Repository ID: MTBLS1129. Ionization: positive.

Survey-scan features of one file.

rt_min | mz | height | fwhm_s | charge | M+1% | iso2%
5.65 | 603.534 | 3.8e3 | 38 | - | - | -
5.68 | 282.277 | 4.1e3 | 5 | - | - | -
5.68 | 384.296 | 3.2e3 | 3 | 1 | 29 | -
5.69 | 350.255 | 6.0e3 | 5 | - | - | -
5.69 | 494.323 | 1.5e4 | 4 | 1 | 25 | -
5.69 | 266.641 | 4.0e3 | 5 | - | - | -
5.71 | 273.951 | 3.9e3 | 4 | - | - | -
5.71 | 239.966 | 1.0e4 | 15 | - | - | -
5.74 | 219.897 | 3.6e3 | 47 | - | - | -
5.74 | 252.269 | 1.9e4 | 3 | 1 | 17 | -
5.74 | 264.268 | 1.5e4 | 3 | - | - | -
5.74 | 282.583 | 1.4e4 | 2 | - | - | -
5.74 | 384.240 | 8.9e3 | 3 | - | - | -
5.74 | 149.061 | 7.4e3 | 3 | - | - | -
5.75 | 284.288 | 1.4e4 | 3 | - | - | -
5.75 | 401.231 | 3.1e3 | 3 | - | - | -
5.75 | 790.562 | 3.4e3 | 3 | - | - | -
5.76 | 354.280 | 4.2e3 | 4 | - | - | -
5.76 | 445.338 | 3.9e3 | 4 | 1 | 27 | -
5.76 | 393.261 | 1.3e4 | 4 | 1 | 19 | -
5.77 | 231.907 | 5.4e3 | 8 | - | - | -
5.77 | 272.933 | 8.7e3 | 5 | - | - | -
5.78 | 452.277 | 1.9e4 | 3 | 1 | 20 | 4
5.79 | 416.337 | 1.9e4 | 3 | 1 | 24 | 4
5.81 | 516.307 | 1.5e4 | 4 | 1 | 24 | -
5.81 | 242.282 | 1.4e4 | 2 | 1 | 16 | -
5.81 | 578.276 | 9.4e3 | 4 | 1 | 32 | -
5.81 | 308.616 | 5.1e3 | 4 | 2 | 39 | -
5.81 | 494.553 | 3.0e3 | 3 | - | - | -
5.83 | 255.193 | 2.0e4 | 3 | 1 | 12 | -
5.84 | 322.295 | 3.3e3 | 3 | - | - | -
5.85 | 304.299 | 8.9e3 | 3 | 1 | 21 | -
5.85 | 272.933 | 8.6e3 | 11 | - | - | -
5.85 | 277.236 | 6.9e3 | 3 | 1 | 18 | -
5.86 | 321.262 | 1.3e4 | 4 | - | - | -
5.86 | 659.246 | 3.1e3 | 4 | 1 | 29 | -
5.86 | 343.245 | 2.2e4 | 3 | 1 | 17 | -
5.86 | 527.131 | 9.2e3 | 4 | 1 | 24 | 11
5.87 | 511.158 | 1.5e4 | 3 | 1 | 24 | 5
5.88 | 239.969 | 1.1e4 | 5 | - | - | -
5.88 | 790.554 | 3.4e3 | 35 | - | - | -
5.88 | 61.008 | 5.9e3 | 182 | - | - | -
5.88 | 256.299 | 4.4e3 | 4 | - | - | -
5.88 | 437.190 | 3.2e3 | 19 | - | - | -
5.89 | 478.291 | 6.1e3 | 3 | 1 | 24 | -
5.90 | 302.305 | 2.0e4 | 3 | 1 | 17 | -
5.90 | 284.295 | 5.8e3 | 3 | 1 | 22 | -
5.91 | 415.353 | 1.9e4 | 3 | 1 | 21 | -
5.91 | 502.292 | 1.7e4 | 3 | 1 | 23 | 5
5.91 | 279.647 | 9.0e3 | 3 | 2 | 30 | -
5.91 | 391.244 | 7.7e3 | 4 | 1 | 26 | -
5.91 | 416.354 | 4.0e3 | 4 | - | - | -
5.92 | 542.321 | 3.9e3 | 3 | 1 | 28 | -
5.92 | 229.139 | 3.2e3 | 8 | - | - | -
5.93 | 544.338 | 1.8e4 | 3 | 1 | 25 | 5
5.93 | 291.646 | 4.2e3 | 4 | - | - | -
5.93 | 790.563 | 3.2e3 | 2 | - | - | -
5.94 | 282.903 | 4.7e3 | 21 | - | - | -
5.95 | 239.966 | 9.6e3 | 25 | - | - | -
5.95 | 231.907 | 5.0e3 | 4 | - | - | -
5.95 | 229.142 | 3.6e3 | 8 | - | - | -
5.96 | 442.353 | 1.6e4 | 4 | 1 | 25 | 6
5.96 | 395.277 | 6.6e3 | 4 | 1 | 23 | -
5.96 | 272.936 | 8.3e3 | 2 | - | - | -
5.97 | 482.325 | 1.5e4 | 3 | - | - | -
5.97 | 229.139 | 3.1e3 | 6 | - | - | -
5.97 | 526.294 | 2.0e4 | 3 | 1 | 26 | 9
5.97 | 82.018 | 3.3e3 | 4 | - | - | -
5.98 | 659.248 | 1.3e4 | 4 | 1 | 29 | -
5.98 | 603.293 | 2.3e4 | 4 | - | - | -
5.99 | 643.279 | 9.8e3 | 3 | 1 | 32 | -
5.99 | 546.280 | 4.6e3 | 2 | 1 | 23 | 48
5.99 | 568.339 | 2.1e4 | 3 | 1 | 26 | -
5.99 | 361.272 | 6.9e3 | 5 | 1 | 30 | -
5.99 | 330.129 | 6.1e3 | 4 | 2 | 39 | -
5.99 | 303.647 | 5.3e3 | 3 | - | - | -
6.00 | 479.186 | 9.6e3 | 4 | 1 | 22 | -
6.00 | 524.273 | 7.5e3 | 4 | - | - | -
6.00 | 497.197 | 6.3e3 | 3 | 1 | 21 | -
6.00 | 540.239 | 6.1e3 | 3 | 1 | 26 | -
6.00 | 258.623 | 5.1e3 | 3 | - | - | -
6.00 | 516.241 | 4.6e3 | 4 | - | - | -
6.00 | 500.272 | 4.4e3 | 3 | 1 | 29 | -
6.00 | 313.235 | 3.6e3 | 11 | - | - | -
6.01 | 484.279 | 3.1e3 | 3 | 1 | 26 | -
6.01 | 88.954 | 1.8e4 | 3 | - | - | -
6.01 | 188.918 | 9.5e3 | 1 | - | - | -
6.01 | 316.054 | 8.8e3 | 1 | 1 | 21 | -
6.01 | 101.951 | 8.4e3 | 1 | - | - | -
6.01 | 231.911 | 7.2e3 | 3 | - | - | -
6.01 | 100.112 | 4.5e3 | 2 | - | - | -
6.01 | 77.040 | 4.1e3 | 2 | - | - | -
6.01 | 192.940 | 4.0e3 | 3 | - | - | -
6.01 | 558.290 | 3.9e3 | 3 | - | - | -
6.02 | 621.289 | 6.1e3 | 3 | - | - | -
6.02 | 270.625 | 6.0e3 | 4 | - | - | -
6.02 | 459.355 | 2.2e4 | 3 | 1 | 25 | -
6.02 | 291.650 | 2.1e4 | 2 | 2 | 34 | -
6.02 | 566.323 | 1.2e4 | 3 | 1 | 27 | -
6.02 | 628.292 | 5.3e3 | 3 | 1 | 33 | -
6.02 | 313.634 | 3.6e3 | 4 | 2 | 42 | -
6.03 | 604.293 | 2.2e4 | 4 | 1 | 25 | -
6.03 | 520.575 | 1.9e4 | 3 | - | - | -
6.03 | 280.150 | 1.7e4 | 3 | 2 | 21 | -
6.03 | 457.400 | 1.5e4 | 4 | 1 | 26 | -
6.03 | 321.624 | 9.1e3 | 4 | 2 | 41 | -
6.03 | 271.660 | 6.5e3 | 4 | - | - | -
6.03 | 333.625 | 3.0e3 | 4 | 2 | 50 | -
6.03 | 391.246 | 9.0e3 | 4 | 1 | 25 | -
6.04 | 327.077 | 3.9e3 | 3 | 1 | 26 | -
6.04 | 703.569 | 3.5e3 | 8 | - | - | -
6.05 | 790.554 | 3.5e3 | 21 | - | - | -
6.06 | 126.989 | 4.0e3 | 54 | - | - | -
6.07 | 257.979 | 3.7e3 | 20 | - | - | -
6.07 | 82.015 | 3.6e3 | 18 | - | - | -
6.08 | 472.340 | 5.9e3 | 3 | 1 | 32 | -
6.09 | 125.087 | 3.3e3 | 20 | - | - | -
6.09 | 289.153 | 3.1e3 | 4 | - | - | -
6.10 | 82.018 | 3.6e3 | 3 | - | - | -
6.10 | 81.521 | 2.1e4 | 178 | - | - | -
6.10 | 703.578 | 3.6e3 | 5 | - | - | -
6.11 | 217.104 | 3.5e3 | 8 | - | - | -
6.11 | 330.335 | 1.1e4 | 4 | 1 | 22 | -
6.11 | 232.927 | 8.2e3 | 16 | - | - | -
6.11 | 272.933 | 7.4e3 | 1 | - | - | -
6.11 | 165.988 | 3.4e3 | 56 | - | - | -
6.13 | 235.169 | 1.4e4 | 3 | - | - | -
6.13 | 165.988 | 3.7e3 | 4 | - | - | -
6.13 | 386.329 | 3.6e3 | 3 | - | - | -
6.13 | 363.287 | 3.1e3 | 4 | 1 | 32 | -
6.14 | 528.307 | 3.7e3 | 3 | 1 | 31 | -
6.14 | 508.340 | 1.4e4 | 4 | 1 | 26 | 5
6.15 | 313.275 | 6.7e3 | 3 | 1 | 18 | -
6.15 | 395.276 | 1.4e4 | 4 | 1 | 20 | -
6.15 | 454.292 | 8.7e3 | 3 | 1 | 22 | -
6.15 | 570.354 | 4.5e3 | 3 | 1 | 30 | -
6.16 | 546.356 | 5.3e3 | 3 | 1 | 30 | -
6.16 | 282.907 | 4.4e3 | 9 | - | - | -
6.17 | 286.314 | 3.5e3 | 3 | - | - | -
6.17 | 539.365 | 4.0e3 | 3 | 2 | 59 | -
6.17 | 335.190 | 3.1e3 | 4 | - | - | -
6.18 | 518.321 | 1.9e4 | 3 | 1 | 23 | -
6.18 | 580.292 | 1.0e4 | 3 | 1 | 29 | 6
6.18 | 309.623 | 5.4e3 | 3 | 2 | 30 | -
6.18 | 231.910 | 5.1e3 | 14 | - | - | -
6.18 | 515.271 | 4.1e3 | 3 | 1 | 25 | -
6.18 | 478.327 | 3.1e3 | 4 | - | - | -
6.18 | 517.353 | 7.6e3 | 3 | 2 | 71 | -
6.18 | 340.320 | 3.7e3 | 5 | 1 | 38 | -
6.18 | 597.281 | 3.3e3 | 3 | - | - | -
6.19 | 301.075 | 3.9e3 | 60 | - | - | -
6.20 | 495.341 | 1.2e4 | 3 | 2 | 57 | -
6.20 | 972.645 | 5.6e3 | 3 | 1 | 48 | 15
6.20 | 497.818 | 4.1e3 | 3 | 1 | 21 | -
6.20 | 486.825 | 3.2e3 | 3 | 2 | 48 | -
6.21 | 473.328 | 1.5e4 | 3 | 2 | 52 | -
6.21 | 928.617 | 1.4e4 | 3 | 1 | 44 | -
6.21 | 464.814 | 5.1e3 | 3 | 2 | 47 | -
6.21 | 125.086 | 3.4e3 | 14 | - | - | -
6.21 | 424.346 | 3.0e3 | 3 | - | - | -
6.22 | 475.804 | 5.3e3 | 3 | 2 | 63 | -
6.22 | 603.531 | 3.5e3 | 11 | - | - | -
6.22 | 451.313 | 1.5e4 | 3 | 2 | 49 | -
6.22 | 474.353 | 3.4e3 | 3 | - | - | -
6.23 | 369.350 | 1.1e4 | 80 | 1 | 30 | -
6.23 | 442.800 | 6.5e3 | 3 | 2 | 45 | -
6.23 | 453.792 | 6.3e3 | 3 | 1 | 16 | -
6.23 | 889.544 | 5.0e3 | 3 | 1 | 59 | -
6.23 | 217.104 | 3.9e3 | 17 | - | - | -
6.24 | 429.301 | 9.4e3 | 3 | 2 | 41 | -
6.24 | 431.779 | 6.2e3 | 3 | 2 | 46 | -
6.24 | 257.975 | 3.5e3 | 3 | - | - | -
6.24 | 845.518 | 1.2e4 | 3 | 1 | 41 | 13
6.24 | 303.232 | 9.5e3 | 3 | 1 | 21 | -
6.24 | 272.936 | 7.4e3 | 5 | - | - | -
6.24 | 332.330 | 6.5e3 | 3 | 1 | 27 | -
6.24 | 420.788 | 5.3e3 | 3 | 2 | 47 | -
6.25 | 504.307 | 1.4e4 | 3 | 1 | 24 | -
6.25 | 431.245 | 3.2e3 | 4 | - | - | -
6.25 | 229.139 | 3.1e3 | 3 | - | - | -
6.25 | 548.297 | 4.3e3 | 4 | 1 | 30 | -
6.25 | 817.469 | 3.7e3 | 3 | 1 | 38 | -
6.26 | 409.234 | 3.8e3 | 4 | - | - | -
6.26 | 363.288 | 3.5e3 | 5 | - | - | -
6.27 | 752.796 | 9.3e3 | 2 | - | - | -
6.27 | 292.655 | 8.6e3 | 3 | - | - | -
6.27 | 773.443 | 6.7e3 | 3 | 1 | 37 | 16
6.27 | 735.483 | 5.8e3 | 3 | - | - | -
6.27 | 568.333 | 3.9e3 | 4 | - | - | -
6.27 | 165.986 | 3.7e3 | 3 | - | - | -
6.27 | 661.265 | 3.3e3 | 4 | 1 | 30 | -
6.27 | 780.545 | 3.2e3 | 5 | 1 | 37 | -
6.27 | 605.309 | 5.7e3 | 5 | - | - | -
6.27 | 387.223 | 3.9e3 | 4 | 2 | 46 | -
6.28 | 329.208 | 8.0e3 | 3 | 1 | 16 | -
6.28 | 297.263 | 4.0e3 | 3 | - | - | -
6.28 | 316.234 | 3.7e3 | 5 | - | - | -
6.28 | 401.287 | 3.2e3 | 4 | - | - | -
6.28 | 492.240 | 1.8e4 | 3 | 1 | 21 | -
6.28 | 691.462 | 1.1e4 | 3 | - | - | -
6.28 | 336.309 | 1.1e4 | 3 | 1 | 21 | -
6.28 | 729.416 | 1.0e4 | 3 | 1 | 36 | 14
6.28 | 151.096 | 7.6e3 | 3 | 1 | 13 | -
6.28 | 255.628 | 5.2e3 | 3 | - | - | -
6.28 | 538.246 | 5.1e3 | 3 | - | - | -
6.28 | 736.515 | 4.5e3 | 2 | - | - | -
6.28 | 375.206 | 3.9e3 | 4 | 1 | 25 | -
6.28 | 316.229 | 3.7e3 | 3 | - | - | -
6.29 | 436.282 | 2.2e4 | 3 | 1 | 22 | -
6.29 | 246.623 | 2.2e4 | 3 | 2 | 22 | -
6.29 | 449.198 | 9.7e3 | 3 | 1 | 19 | 12
6.29 | 454.510 | 6.0e3 | 2 | - | - | -
6.29 | 380.336 | 3.8e3 | 4 | 1 | 27 | -
6.29 | 490.224 | 3.4e3 | 4 | - | - | -
6.30 | 647.435 | 1.7e4 | 3 | - | - | -
6.30 | 685.391 | 1.4e4 | 3 | 1 | 29 | 12
6.30 | 513.262 | 3.7e3 | 3 | 2 | 48 | -
6.31 | 494.290 | 1.5e4 | 3 | 2 | 49 | -
6.31 | 648.448 | 8.0e3 | 2 | - | - | -
6.31 | 258.130 | 3.4e3 | 5 | - | - | -
6.31 | 530.321 | 3.1e3 | 5 | - | - | -
6.31 | 502.347 | 1.3e4 | 3 | 1 | 29 | -
6.31 | 343.195 | 4.8e3 | 4 | 2 | 40 | -
6.31 | 664.245 | 4.0e3 | 4 | - | - | -
6.32 | 497.972 | 1.2e4 | 2 | - | - | -
6.32 | 507.321 | 1.1e4 | 3 | 2 | 72 | -
6.32 | 991.667 | 6.9e3 | 2 | 1 | 49 | -
6.32 | 762.975 | 6.4e3 | 2 | 2 | 77 | -
6.32 | 177.958 | 6.1e3 | 5 | - | - | -
6.32 | 586.303 | 5.7e3 | 3 | - | - | -
6.32 | 618.247 | 5.6e3 | 3 | - | - | -
6.32 | 269.647 | 5.5e3 | 2 | - | - | -
6.32 | 321.182 | 5.4e3 | 4 | 2 | 39 | -
6.32 | 619.263 | 4.3e3 | 2 | - | - | -
6.32 | 534.790 | 3.5e3 | 3 | 1 | 33 | -
6.32 | 557.286 | 3.2e3 | 4 | - | - | -
6.32 | 603.298 | 2.0e4 | 3 | 1 | 22 | -
6.32 | 641.363 | 1.6e4 | 3 | 1 | 32 | 13
6.32 | 564.312 | 1.4e4 | 4 | 1 | 33 | 21
6.32 | 301.634 | 1.3e4 | 4 | 2 | 43 | -
6.32 | 526.301 | 1.2e4 | 3 | 2 | 59 | -
6.32 | 524.298 | 1.1e4 | 3 | 1 | 33 | -
6.32 | 280.170 | 9.9e3 | 4 | - | - | -
6.32 | 602.273 | 6.5e3 | 4 | - | - | -
6.32 | 557.797 | 6.0e3 | 3 | 2 | 51 | -
6.32 | 318.119 | 5.7e3 | 4 | - | - | -
6.32 | 356.528 | 4.9e3 | 3 | 3 | 58 | -
6.32 | 595.259 | 4.6e3 | 3 | - | - | -
6.32 | 277.669 | 4.4e3 | 3 | - | - | -
6.32 | 565.780 | 4.4e3 | 3 | - | - | -
6.32 | 374.188 | 4.4e3 | 4 | 2 | 39 | -
6.32 | 258.643 | 4.0e3 | 3 | - | - | -
6.32 | 570.263 | 3.6e3 | 3 | - | - | -
6.33 | 450.357 | 1.3e4 | 3 | 1 | 28 | -
6.33 | 289.177 | 7.9e3 | 4 | 2 | 47 | -
6.33 | 318.622 | 7.6e3 | 3 | - | - | -
6.33 | 475.215 | 6.0e3 | 4 | - | - | -
6.33 | 665.257 | 4.6e3 | 4 | - | - | -
6.33 | 297.148 | 3.5e3 | 3 | 2 | 35 | -
6.33 | 240.102 | 3.1e3 | 4 | - | - | -
6.33 | 184.073 | 1.1e4 | 3 | - | - | -
6.33 | 604.430 | 9.6e3 | 3 | 1 | 25 | -
6.34 | 528.318 | 9.8e3 | 3 | 2 | 39 | -
6.34 | 299.169 | 5.8e3 | 3 | 2 | 30 | -
6.34 | 366.336 | 5.1e3 | 3 | 1 | 26 | -
6.34 | 299.172 | 5.9e3 | 2 | 2 | 29 | -
6.35 | 560.406 | 1.1e4 | 3 | - | - | -
6.35 | 570.354 | 3.3e3 | 2 | - | - | -
6.35 | 393.260 | 7.4e3 | 6 | 1 | 21 | -
6.35 | 233.190 | 4.4e3 | 5 | - | - | -
6.35 | 623.298 | 3.1e3 | 3 | - | - | -
6.36 | 553.311 | 1.6e4 | 3 | 1 | 25 | -
6.36 | 606.307 | 9.3e3 | 3 | 1 | 26 | -
6.36 | 322.631 | 5.1e3 | 3 | - | - | -
6.36 | 272.666 | 3.6e3 | 3 | 2 | 52 | -
6.36 | 365.136 | 1.0e4 | 4 | 1 | 24 | -
6.36 | 255.144 | 3.4e3 | 3 | 2 | 32 | -
6.37 | 488.583 | 1.8e4 | 3 | - | - | -
6.37 | 399.249 | 1.3e4 | 3 | - | - | -
6.37 | 509.285 | 1.2e4 | 3 | 1 | 23 | 11
6.37 | 272.933 | 6.1e3 | 5 | - | - | -
6.37 | 493.540 | 4.1e3 | 3 | - | - | -
6.37 | 424.338 | 3.5e3 | 2 | 1 | 30 | -
6.37 | 359.205 | 3.3e3 | 4 | - | - | -
6.38 | 315.181 | 6.1e3 | 4 | - | - | -
6.38 | 472.359 | 1.8e4 | 3 | 1 | 24 | -
6.38 | 428.328 | 1.2e4 | 3 | - | - | -
6.38 | 465.259 | 9.2e3 | 4 | 1 | 20 | -
6.38 | 384.287 | 6.0e3 | 3 | - | - | -
6.38 | 449.502 | 5.3e3 | 2 | - | - | -
6.38 | 437.197 | 4.7e3 | 21 | - | - | -
6.38 | 231.907 | 4.4e3 | 7 | - | - | -
6.39 | 402.353 | 1.1e4 | 4 | 1 | 18 | -
6.39 | 271.154 | 1.0e4 | 4 | 1 | 18 | -
6.39 | 239.966 | 8.6e3 | 8 | - | - | -
6.39 | 405.466 | 7.8e3 | 3 | - | - | -
6.39 | 272.936 | 6.6e3 | 4 | - | - | -
6.39 | 377.208 | 3.9e3 | 5 | - | - | -
6.39 | 424.346 | 3.1e3 | 2 | 1 | 33 | -
6.39 | 317.210 | 2.0e4 | 4 | 1 | 18 | 5
6.39 | 435.307 | 6.7e3 | 4 | 2 | 47 | -
6.39 | 356.279 | 6.0e3 | 5 | - | - | -
6.40 | 400.547 | 1.4e4 | 3 | - | - | -
6.40 | 277.216 | 7.5e3 | 4 | 1 | 20 | -
6.40 | 227.127 | 3.4e3 | 4 | - | - | -
6.40 | 303.231 | 3.8e3 | 4 | - | - | -
6.40 | 270.316 | 3.2e3 | 4 | - | - | -
6.41 | 408.294 | 6.3e3 | 3 | 1 | 33 | -
6.41 | 430.275 | 3.6e3 | 3 | - | - | -
6.41 | 229.139 | 3.4e3 | 3 | - | - | -
6.41 | 603.534 | 3.2e3 | 6 | - | - | -
6.42 | 408.289 | 6.1e3 | 2 | 1 | 34 | -
6.42 | 385.189 | 4.6e3 | 3 | 1 | 27 | -
6.42 | 82.018 | 3.2e3 | 6 | - | - | -
6.42 | 170.097 | 3.1e3 | 3 | - | - | -
6.42 | 283.227 | 3.1e3 | 3 | - | - | -
6.44 | 316.229 | 5.4e3 | 4 | - | - | -
6.44 | 564.261 | 3.6e3 | 4 | 1 | 45 | -
6.44 | 301.608 | 5.6e3 | 4 | 2 | 29 | -
6.44 | 536.228 | 5.5e3 | 4 | 1 | 34 | 44
6.44 | 278.604 | 4.9e3 | 3 | - | - | -
6.44 | 268.636 | 3.9e3 | 3 | - | - | -
6.44 | 581.251 | 3.8e3 | 3 | - | - | -
6.44 | 586.242 | 3.8e3 | 3 | - | - | -
6.45 | 480.705 | 7.5e3 | 2 | - | - | -
6.45 | 251.642 | 7.0e3 | 4 | 2 | 40 | -
6.45 | 308.294 | 5.3e3 | 4 | 1 | 23 | -
6.45 | 260.133 | 1.3e4 | 3 | - | - | -
6.45 | 498.231 | 9.5e3 | 4 | - | - | -
6.45 | 459.247 | 6.6e3 | 3 | - | - | -
6.45 | 457.204 | 5.3e3 | 3 | - | - | -
6.46 | 470.384 | 1.4e4 | 3 | - | - | -
6.46 | 539.280 | 5.3e3 | 3 | 2 | 49 | -
6.46 | 997.556 | 3.7e3 | 2 | - | - | -
6.46 | 284.330 | 6.5e3 | 3 | 1 | 21 | -
6.46 | 512.316 | 3.9e3 | 3 | 2 | 67 | -
6.47 | 478.275 | 7.5e3 | 3 | 2 | 48 | -
6.47 | 497.248 | 3.5e3 | 3 | 2 | 41 | -
6.47 | 761.586 | 3.4e3 | 47 | - | - | -
6.47 | 629.315 | 2.0e4 | 3 | 1 | 25 | 6
6.47 | 272.666 | 1.7e4 | 4 | 2 | 41 | -
6.47 | 528.363 | 1.3e4 | 3 | 1 | 21 | -
6.47 | 524.007 | 6.8e3 | 2 | - | - | -
6.47 | 644.263 | 5.4e3 | 3 | - | - | -
6.47 | 331.127 | 4.9e3 | 5 | - | - | -
6.47 | 331.621 | 4.6e3 | 4 | 2 | 45 | -
6.47 | 628.290 | 4.0e3 | 5 | - | - | -
6.47 | 533.841 | 3.6e3 | 3 | - | - | -
6.48 | 322.630 | 2.3e4 | 4 | 2 | 37 | -
6.48 | 623.297 | 1.6e4 | 4 | 1 | 30 | -
6.48 | 289.658 | 1.2e4 | 4 | 2 | 32 | -
6.48 | 266.284 | 9.7e3 | 4 | 1 | 22 | -
6.48 | 314.642 | 8.2e3 | 4 | 2 | 48 | -
6.48 | 474.227 | 5.0e3 | 4 | - | - | -
6.48 | 612.318 | 4.6e3 | 4 | - | - | -
6.48 | 997.584 | 4.4e3 | 2 | 1 | 47 | -
6.48 | 177.957 | 4.3e3 | 7 | - | - | -
6.48 | 282.652 | 4.1e3 | 4 | - | - | -
6.48 | 290.163 | 4.1e3 | 3 | - | - | -
6.48 | 491.309 | 3.8e3 | 3 | 2 | 69 | -
6.48 | 645.281 | 3.8e3 | 4 | 1 | 42 | -
6.48 | 290.640 | 3.3e3 | 4 | - | - | -
6.48 | 433.202 | 2.1e4 | 4 | 1 | 19 | -
6.48 | 525.301 | 1.5e4 | 5 | - | - | -
6.48 | 590.331 | 8.3e3 | 4 | 1 | 36 | 21
6.48 | 456.219 | 6.9e3 | 4 | - | - | -
6.48 | 438.674 | 6.6e3 | 2 | - | - | -
6.48 | 552.318 | 5.3e3 | 3 | 2 | 53 | -
6.48 | 273.667 | 3.9e3 | 3 | - | - | -
6.48 | 420.284 | 3.6e3 | 4 | - | - | -
6.48 | 518.776 | 3.4e3 | 3 | - | - | -
6.49 | 506.283 | 8.7e3 | 4 | 1 | 37 | 26
6.49 | 417.237 | 3.9e3 | 4 | - | - | -
6.49 | 260.658 | 7.1e3 | 4 | - | - | -
6.49 | 393.261 | 4.9e3 | 5 | 1 | 36 | -
6.49 | 539.241 | 3.9e3 | 3 | 1 | 30 | -
6.50 | 448.340 | 1.2e4 | 3 | - | - | -
6.50 | 476.372 | 1.1e4 | 3 | 1 | 28 | -
6.50 | 562.243 | 8.9e3 | 7 | - | - | -
6.50 | 400.305 | 5.7e3 | 12 | - | - | -
6.50 | 389.264 | 3.3e3 | 4 | - | - | -
6.50 | 372.345 | 3.2e3 | 4 | 1 | 30 | -
6.51 | 284.297 | 1.7e4 | 1 | - | - | -
6.51 | 188.922 | 1.3e4 | 3 | - | - | -
6.51 | 318.879 | 1.1e4 | 3 | - | - | -
6.51 | 231.911 | 8.5e3 | 4 | - | - | -
6.51 | 280.097 | 8.4e3 | 2 | - | - | -
6.51 | 338.343 | 7.0e3 | 2 | - | - | -
6.51 | 151.036 | 6.4e3 | 22 | - | - | -
6.51 | 100.112 | 3.7e3 | 1 | - | - | -
6.52 | 530.323 | 8.4e3 | 3 | 1 | 29 | -
6.52 | 637.263 | 5.0e3 | 5 | 1 | 34 | -
6.53 | 572.369 | 1.8e4 | 4 | 1 | 29 | -
6.53 | 305.662 | 4.1e3 | 3 | 2 | 36 | -
6.53 | 709.492 | 3.9e3 | 22 | - | - | -
6.53 | 621.297 | 4.3e3 | 6 | 1 | 32 | -
6.53 | 231.907 | 3.3e3 | 3 | - | - | -
6.54 | 300.992 | 7.4e3 | 5 | 1 | 18 | 15
6.54 | 481.311 | 7.8e3 | 3 | - | - | -
6.54 | 510.354 | 7.0e3 | 6 | 1 | 23 | -
